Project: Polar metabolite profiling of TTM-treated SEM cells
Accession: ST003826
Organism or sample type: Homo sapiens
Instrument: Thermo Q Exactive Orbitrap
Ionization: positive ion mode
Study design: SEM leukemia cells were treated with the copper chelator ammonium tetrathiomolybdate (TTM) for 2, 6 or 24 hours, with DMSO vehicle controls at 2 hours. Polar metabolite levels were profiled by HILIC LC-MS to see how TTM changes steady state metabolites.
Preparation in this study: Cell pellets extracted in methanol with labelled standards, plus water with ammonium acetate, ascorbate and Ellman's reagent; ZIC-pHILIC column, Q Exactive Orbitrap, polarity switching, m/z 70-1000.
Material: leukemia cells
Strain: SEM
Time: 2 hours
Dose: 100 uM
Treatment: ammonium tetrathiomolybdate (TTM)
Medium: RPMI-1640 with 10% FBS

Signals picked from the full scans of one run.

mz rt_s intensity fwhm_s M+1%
202.069 1098 1.3e5 24 -
74.099 1098 8.3e4 11 -
147.169 1099 1.3e5 23 -
158.166 1101 4.3e5 267 -
98.072 1101 1.3e5 6 -
250.178 1102 1.3e5 36 -
405.201 1102 1.2e5 31 -
181.034 1102 1.1e5 14 -
908.750 1102 8.9e4 6 -
484.897 1104 1.3e5 6 -
268.894 1105 1.0e5 6 -
75.056 1106 1.6e5 100 -
168.954 1106 1.4e5 7 -
217.105 1108 6.0e5 45 -
72.081 1108 5.9e5 165 -
191.165 1108 2.3e5 677 -
128.932 1108 1.9e5 10 -
226.905 1108 1.3e5 15 -
261.131 1109 3.2e5 15 -
408.870 1110 4.2e5 23 -
248.932 1110 3.1e5 17 -
166.975 1110 2.9e5 22 -
84.964 1110 2.3e5 10 -
381.905 1110 2.1e5 13 -
413.267 1110 1.8e5 33 -
635.323 1110 1.2e5 8 -
553.816 1111 7.7e5 21 -
425.869 1111 7.5e5 17 -
727.822 1111 7.1e5 16 -
718.804 1111 6.6e5 18 -
448.851 1111 6.4e5 21 -
771.786 1111 5.9e5 15 -
273.168 1111 5.8e5 56 -
488.844 1111 5.0e5 21 -
848.722 1111 4.7e5 14 -
625.804 1111 4.4e5 11 -
331.210 1111 4.2e5 31 -
356.914 1111 3.8e5 20 -
910.724 1111 3.7e5 13 -
422.886 1111 3.0e5 21 -
